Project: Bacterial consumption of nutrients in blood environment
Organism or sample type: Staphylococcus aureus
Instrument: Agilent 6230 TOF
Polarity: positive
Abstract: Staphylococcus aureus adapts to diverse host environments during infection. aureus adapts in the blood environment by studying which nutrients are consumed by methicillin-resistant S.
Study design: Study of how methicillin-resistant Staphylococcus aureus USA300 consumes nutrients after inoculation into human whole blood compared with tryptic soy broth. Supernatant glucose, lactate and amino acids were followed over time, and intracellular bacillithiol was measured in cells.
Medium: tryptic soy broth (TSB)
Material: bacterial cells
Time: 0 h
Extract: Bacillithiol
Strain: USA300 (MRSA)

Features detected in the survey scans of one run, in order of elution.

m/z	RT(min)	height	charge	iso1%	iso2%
113.046	12.33	1.3e4	-	-	-
281.000	12.33	1.2e4	-	-	-
294.013	12.33	1.2e4	-	-	-
136.014	12.33	1.1e4	-	-	-
316.027	12.35	2.7e4	-	-	-
167.534	12.35	2.5e4	-	-	-
211.084	12.35	2.3e4	-	-	-
303.029	12.35	2.0e4	-	-	-
186.986	12.35	2.0e4	-	-	-
371.330	12.35	1.9e4	-	-	-
177.047	12.35	1.5e4	-	-	-
155.007	12.35	1.4e4	-	-	-
196.554	12.35	1.2e4	-	-	-
327.076	12.35	1.2e4	-	-	-
218.074	12.35	8.4e3	-	-	-
125.552	12.35	8.3e3	-	-	-
358.062	12.35	8.0e3	-	-	-
256.988	12.36	3.4e4	-	-	-
373.066	12.36	1.7e4	-	-	-
208.560	12.36	1.3e4	-	-	-
143.960	12.36	1.2e4	-	-	-
185.594	12.36	9.1e3	-	-	-
286.018	12.36	8.3e3	-	-	-
287.066	12.36	8.3e3	-	-	-
256.098	12.36	8.1e3	-	-	-
198.119	12.36	7.7e3	-	-	-
206.062	12.36	7.5e3	-	-	-
154.072	12.36	7.1e3	-	-	-
213.567	12.38	1.9e4	-	-	-
193.556	12.38	1.8e4	-	-	-
249.100	12.38	1.6e4	-	-	-
285.112	12.38	1.1e4	-	-	-
293.159	12.38	1.1e4	-	-	-
375.081	12.38	9.8e3	-	-	-
391.066	12.38	9.1e3	-	-	-
150.571	12.38	8.5e3	-	-	-
339.035	12.38	8.5e3	-	-	-
239.971	12.38	8.0e3	-	-	-
340.955	12.38	7.5e3	-	-	-
86.056	12.38	7.1e3	-	-	-
155.528	12.40	3.0e4	-	-	-
115.081	12.40	1.8e4	-	-	-
332.010	12.40	1.8e4	-	-	-
310.059	12.40	1.4e4	-	-	-
356.053	12.40	1.3e4	-	-	-
164.535	12.40	1.2e4	-	-	-
276.092	12.40	1.2e4	-	-	-
444.985	12.40	1.0e4	-	-	-
339.209	12.40	7.2e3	-	-	-
159.071	12.40	7.1e3	-	-	-
317.131	12.41	3.4e4	-	-	-
317.036	12.41	3.2e4	-	-	-
372.031	12.41	2.3e4	-	-	-
159.015	12.41	2.1e4	-	-	-
171.044	12.41	1.7e4	-	-	-
177.090	12.41	1.4e4	-	-	-
300.032	12.41	1.4e4	-	-	-
196.037	12.41	1.4e4	-	-	-
143.505	12.41	1.3e4	-	-	-
302.001	12.41	1.0e4	-	-	-
305.140	12.41	9.5e3	-	-	-
239.115	12.41	9.5e3	-	-	-
142.115	12.41	8.7e3	-	-	-
255.090	12.41	7.9e3	-	-	-
162.524	12.41	7.6e3	-	-	-
175.523	12.43	3.6e4	-	-	-
147.561	12.43	2.1e4	-	-	-
233.109	12.43	2.0e4	-	-	-
283.101	12.43	2.0e4	-	-	-
248.092	12.43	1.9e4	-	-	-
237.009	12.43	1.8e4	-	-	-
288.115	12.43	1.4e4	-	-	-
211.037	12.43	1.4e4	-	-	-
222.073	12.43	1.4e4	-	-	-
277.102	12.43	1.3e4	-	-	-
163.577	12.43	1.2e4	-	-	-
92.992	12.43	1.1e4	-	-	-
266.081	12.43	1.1e4	-	-	-
460.965	12.43	1.0e4	-	-	-
319.146	12.43	9.3e3	-	-	-
374.053	12.43	9.3e3	-	-	-
249.530	12.43	8.9e3	-	-	-
366.215	12.43	7.3e3	-	-	-
134.058	12.45	3.4e4	-	-	-
214.921	12.45	3.0e4	-	-	-
130.003	12.45	2.3e4	-	-	-
157.021	12.45	2.1e4	-	-	-
257.520	12.45	2.0e4	-	-	-
266.028	12.45	1.6e4	-	-	-
286.540	12.45	1.4e4	-	-	-
327.081	12.45	1.3e4	-	-	-
360.031	12.45	1.2e4	-	-	-
228.501	12.45	1.2e4	-	-	-
377.051	12.45	1.0e4	-	-	-
158.078	12.45	9.6e3	-	-	-
128.951	12.45	8.6e3	-	-	-
347.012	12.45	8.3e3	-	-	-
54.991	12.45	8.0e3	-	-	-
244.521	12.45	7.6e3	-	-	-
87.529	12.45	7.3e3	-	-	-
290.117	12.45	7.2e3	-	-	-
300.114	12.46	2.5e4	-	-	-
262.107	12.46	2.2e4	-	-	-
188.052	12.46	2.0e4	-	-	-
155.010	12.46	1.9e4	-	-	-
249.011	12.46	1.6e4	-	-	-
121.556	12.46	1.2e4	-	-	-
194.986	12.46	1.1e4	-	-	-
152.949	12.46	8.3e3	-	-	-
322.500	12.46	8.0e3	-	-	-
205.560	12.46	7.0e3	-	-	-
288.684	12.48	3.4e4	-	-	-
204.545	12.48	3.2e4	-	-	-
134.495	12.48	2.9e4	-	-	-
100.536	12.48	2.9e4	-	-	-
144.064	12.48	2.9e4	-	-	-
389.047	12.48	2.9e4	-	-	-
272.086	12.48	2.3e4	-	-	-
576.355	12.48	2.3e4	1	31	-
147.003	12.48	2.1e4	-	-	-
278.033	12.48	1.7e4	-	-	-
130.071	12.48	1.5e4	-	-	-
207.988	12.48	1.5e4	-	-	-
121.554	12.48	1.2e4	-	-	-
355.017	12.48	1.2e4	-	-	-
295.051	12.48	1.2e4	-	-	-
219.059	12.48	1.1e4	-	-	-
150.517	12.48	1.1e4	-	-	-
281.005	12.48	1.1e4	-	-	-
337.968	12.48	9.8e3	-	-	-
391.060	12.48	9.0e3	-	-	-
191.545	12.48	8.8e3	-	-	-
190.983	12.48	8.7e3	-	-	-
269.525	12.48	8.4e3	-	-	-
273.540	12.48	8.0e3	-	-	-
343.017	12.48	7.9e3	-	-	-
179.539	12.50	2.1e4	-	-	-
296.977	12.50	1.6e4	-	-	-
113.981	12.50	1.5e4	-	-	-
210.198	12.50	1.5e4	-	-	-
241.090	12.50	1.4e4	-	-	-
302.130	12.50	1.1e4	-	-	-
280.182	12.50	7.7e3	-	-	-
72.992	12.50	7.2e3	-	-	-
310.055	12.51	1.4e4	-	-	-
329.972	12.51	1.2e4	-	-	-
255.949	12.51	1.1e4	-	-	-
158.013	12.51	7.8e3	-	-	-
263.088	12.53	3.5e4	-	-	-
246.070	12.53	3.1e4	-	-	-
196.183	12.53	2.7e4	-	-	-
203.140	12.53	1.1e4	-	-	-
133.559	12.53	1.0e4	-	-	-
387.999	12.53	9.8e3	-	-	-
204.059	12.53	7.4e3	-	-	-
333.030	12.55	2.0e4	-	-	-
142.068	12.55	1.0e4	-	-	-
377.047	12.55	8.1e3	-	-	-
271.103	12.56	1.7e4	-	-	-
361.060	12.56	9.0e3	-	-	-
183.613	12.58	2.0e4	-	-	-
252.019	12.58	1.6e4	-	-	-
240.209	12.60	3.0e4	-	-	-
277.098	12.60	1.0e4	-	-	-
280.188	12.60	7.1e3	-	-	-
295.046	12.61	1.2e4	-	-	-
327.062	12.61	9.7e3	-	-	-
318.021	12.61	9.5e3	-	-	-
305.133	12.63	8.5e3	-	-	-
288.683	12.65	2.7e4	-	-	-
576.354	12.65	2.2e4	-	-	-
310.050	12.65	1.4e4	-	-	-
217.105	12.65	1.3e4	-	-	-
365.173	12.65	9.5e3	-	-	-
337.031	12.65	7.3e3	-	-	-
196.183	12.66	2.2e4	-	-	-
159.010	12.66	1.4e4	-	-	-
290.019	12.66	8.4e3	-	-	-
281.010	12.66	7.8e3	-	-	-
520.342	12.66	7.1e3	-	-	-
223.629	12.68	1.4e4	-	-	-
130.078	12.68	1.3e4	-	-	-
319.020	12.68	8.4e3	-	-	-
329.976	12.68	8.3e3	-	-	-
339.044	12.68	7.0e3	-	-	-
101.581	12.70	1.7e4	-	-	-
226.192	12.71	3.3e4	-	-	-
241.206	12.71	1.4e4	-	-	-
555.368	12.71	1.1e4	-	-	-
236.153	12.71	8.1e3	-	-	-
240.207	12.73	3.7e4	-	-	-
51.058	12.73	7.7e3	-	-	-
258.183	12.75	1.2e4	-	-	-
237.214	12.75	9.8e3	-	-	-
307.035	12.75	9.6e3	-	-	-
157.170	12.76	2.8e4	-	-	-
172.143	12.76	7.9e3	-	-	-
89.103	12.78	2.5e4	-	-	-
263.178	12.80	2.8e4	2	34	-
274.997	12.80	1.8e4	-	-	-
267.220	12.80	7.5e3	-	-	-
320.011	12.80	7.3e3	-	-	-
350.054	12.81	2.4e4	-	-	-
223.201	12.81	1.0e4	-	-	-
295.040	12.83	1.4e4	-	-	-
276.996	12.85	1.9e4	-	-	-
266.168	12.85	8.1e3	-	-	-
237.089	12.86	1.9e4	-	-	-
295.208	12.86	1.7e4	-	-	-
235.973	12.86	1.2e4	-	-	-
365.177	12.86	1.0e4	-	-	-
150.022	12.86	1.0e4	-	-	-
357.059	12.86	9.0e3	-	-	-
362.003	12.86	7.2e3	-	-	-
335.035	12.88	3.2e4	-	-	-
278.203	12.88	3.0e4	-	-	-
209.183	12.88	1.7e4	-	-	-
283.033	12.88	1.2e4	-	-	-
345.014	12.88	9.7e3	-	-	-
158.155	12.88	9.3e3	-	-	-
235.011	12.90	1.5e4	-	-	-
310.045	12.90	1.4e4	-	-	-
293.044	12.90	1.4e4	-	-	-
343.059	12.90	1.1e4	-	-	-
278.032	12.90	1.1e4	-	-	-
340.047	12.90	1.0e4	-	-	-
317.047	12.90	9.4e3	-	-	-
337.039	12.90	9.3e3	-	-	-
354.061	12.90	8.1e3	-	-	-
371.076	12.90	7.3e3	-	-	-
277.001	12.91	1.9e4	-	-	-
367.068	12.91	1.9e4	-	-	-
192.063	12.91	1.4e4	-	-	-
171.080	12.91	1.3e4	-	-	-
254.105	12.91	1.0e4	-	-	-
171.032	12.91	1.0e4	-	-	-
328.965	12.93	3.6e4	-	-	-
215.104	12.93	2.4e4	-	-	-
713.421	12.93	2.3e4	1	44	-
232.106	12.93	1.6e4	-	-	-
112.553	12.93	1.6e4	-	-	-
331.237	12.93	1.3e4	-	-	-
233.971	12.93	1.2e4	-	-	-
189.058	12.93	1.2e4	-	-	-
273.100	12.93	1.1e4	-	-	-
326.048	12.93	1.1e4	-	-	-
277.095	12.93	1.1e4	-	-	-
269.194	12.93	1.0e4	-	-	-
326.989	12.93	1.0e4	-	-	-
353.051	12.93	9.4e3	-	-	-
359.012	12.93	9.3e3	-	-	-
224.100	12.93	9.1e3	-	-	-
163.581	12.93	9.1e3	-	-	-
371.001	12.93	8.3e3	-	-	-
370.061	12.93	7.5e3	-	-	-
141.959	12.93	7.1e3	-	-	-
387.006	12.95	3.2e4	-	-	-
369.991	12.95	2.3e4	-	-	-
205.055	12.95	2.1e4	-	-	-
170.065	12.95	1.7e4	-	-	-
246.125	12.95	1.6e4	-	-	-
196.078	12.95	1.5e4	-	-	-
94.589	12.95	1.2e4	-	-	-
104.061	12.95	1.2e4	-	-	-
389.029	12.95	1.1e4	-	-	-
224.020	12.95	1.1e4	-	-	-
359.014	12.95	1.1e4	-	-	-
288.113	12.95	9.6e3	-	-	-
352.975	12.95	9.0e3	-	-	-
134.497	12.95	8.7e3	-	-	-
363.000	12.95	8.4e3	-	-	-
109.533	12.95	8.2e3	-	-	-
219.106	12.95	8.2e3	-	-	-
178.062	12.95	8.1e3	-	-	-
153.067	12.95	7.7e3	-	-	-
77.510	12.95	7.6e3	-	-	-
422.983	12.95	7.6e3	-	-	-
329.977	12.95	7.5e3	-	-	-
125.549	12.95	7.1e3	-	-	-
221.169	12.96	3.0e4	-	-	-
116.527	12.96	2.6e4	-	-	-
171.174	12.96	2.5e4	-	-	-
126.099	12.96	1.6e4	-	-	-
200.177	12.96	1.5e4	-	-	-
293.179	12.96	1.4e4	-	-	-
222.110	12.96	1.3e4	-	-	-
188.057	12.96	1.3e4	-	-	-
327.075	12.96	1.1e4	-	-	-
276.073	12.96	1.1e4	-	-	-
140.953	12.96	1.0e4	-	-	-
181.983	12.96	1.0e4	-	-	-
172.081	12.96	9.4e3	-	-	-
311.953	12.96	9.2e3	-	-	-
372.021	12.96	8.2e3	-	-	-
133.559	12.96	7.5e3	-	-	-
100.536	12.98	2.5e4	-	-	-
235.081	12.98	2.2e4	-	-	-
357.721	12.98	1.7e4	-	-	-
200.033	12.98	1.4e4	-	-	-
257.199	12.98	1.2e4	-	-	-
223.072	13.00	2.8e4	-	-	-
210.094	13.00	2.7e4	-	-	-
235.087	13.00	2.3e4	-	-	-
109.077	13.00	1.8e4	-	-	-
271.102	13.00	1.8e4	-	-	-
262.091	13.00	1.4e4	-	-	-
147.017	13.00	1.4e4	-	-	-
250.106	13.00	1.3e4	-	-	-
79.069	13.00	1.1e4	-	-	-
198.100	13.00	9.0e3	-	-	-
211.089	13.01	3.2e4	-	-	-
159.114	13.01	2.9e4	-	-	-
193.077	13.01	2.3e4	-	-	-
205.060	13.01	1.8e4	-	-	-
177.080	13.01	1.6e4	-	-	-
171.082	13.01	1.5e4	-	-	-
215.185	13.01	1.2e4	-	-	-
337.048	13.01	8.5e3	-	-	-
132.139	13.03	2.3e4	-	-	-
249.211	13.03	1.9e4	-	-	-
230.204	13.03	1.8e4	-	-	-
272.198	13.03	1.3e4	-	-	-
53.008	13.03	1.1e4	-	-	-
235.011	13.03	8.6e3	-	-	-
175.024	13.05	3.4e4	-	-	-
265.109	13.05	3.2e4	-	-	-
236.093	13.05	1.8e4	-	-	-
302.968	13.05	1.7e4	-	-	-
442.295	13.05	8.9e3	-	-	-
142.094	13.05	8.7e3	-	-	-
104.113	13.06	2.2e4	-	-	-
203.099	13.06	1.2e4	-	-	-
159.166	13.06	1.0e4	-	-	-
254.188	13.06	9.2e3	-	-	-
218.054	13.06	7.5e3	-	-	-
635.367	13.06	7.1e3	-	-	-
280.175	13.06	7.0e3	-	-	-
229.120	13.08	2.8e4	-	-	-
256.205	13.08	2.4e4	-	-	-
237.101	13.08	2.1e4	-	-	-
257.130	13.08	1.3e4	-	-	-
339.210	13.08	1.1e4	-	-	-
303.090	13.08	1.0e4	-	-	-
186.154	13.08	8.3e3	-	-	-
235.082	13.10	2.1e4	-	-	-
315.037	13.10	9.7e3	-	-	-
381.218	13.10	7.5e3	-	-	-
113.052	13.10	7.3e3	-	-	-
127.033	13.11	3.1e4	-	-	-
127.067	13.11	2.4e4	-	-	-
223.124	13.11	2.3e4	-	-	-
141.033	13.11	2.0e4	-	-	-
132.101	13.11	1.2e4	-	-	-
225.177	13.11	1.2e4	-	-	-
277.002	13.11	1.1e4	-	-	-
178.062	13.11	7.2e3	-	-	-
217.117	13.13	2.5e4	-	-	-
179.629	13.13	8.4e3	-	-	-
413.227	13.15	7.4e3	-	-	-
182.070	13.16	2.7e4	-	-	-
238.121	13.16	8.1e3	-	-	-
182.076	13.18	3.0e4	-	-	-
202.191	13.18	1.5e4	-	-	-
219.057	13.18	8.0e3	-	-	-
293.107	13.20	1.4e4	-	-	-
285.081	13.20	1.1e4	-	-	-
65.575	13.20	7.5e3	-	-	-
56.050	13.21	8.3e3	-	-	-
239.186	13.23	1.7e4	-	-	-
247.662	13.25	8.7e3	-	-	-
217.204	13.26	2.5e4	-	-	-
173.177	13.26	1.5e4	-	-	-
323.043	13.26	1.3e4	-	-	-
64.563	13.28	1.8e4	-	-	-
236.096	13.28	1.4e4	-	-	-
272.200	13.28	9.6e3	-	-	-
287.244	13.28	7.8e3	-	-	-
86.089	13.30	2.2e4	-	-	-
151.129	13.30	1.2e4	-	-	-
326.984	13.30	7.5e3	-	-	-
199.193	13.31	2.7e4	-	-	-
171.088	13.31	1.6e4	-	-	-
997.418	13.31	8.1e3	-	-	-
172.085	13.31	7.5e3	-	-	-
291.098	13.31	7.4e3	-	-	-
248.094	13.33	1.4e4	-	-	-
244.205	13.33	1.4e4	-	-	-
521.341	13.33	9.3e3	-	-	-
158.998	13.33	8.5e3	-	-	-
57.068	13.33	7.4e3	-	-	-
322.199	13.35	1.8e4	-	-	-
485.360	13.35	1.3e4	-	-	-
328.284	13.35	1.2e4	-	-	-
232.111	13.35	9.3e3	-	-	-
305.113	13.35	8.6e3	-	-	-
599.392	13.36	3.6e4	1	37	-
127.035	13.36	3.3e4	-	-	-
241.204	13.36	2.8e4	-	-	-
127.068	13.36	2.4e4	-	-	-
409.267	13.36	1.1e4	-	-	-
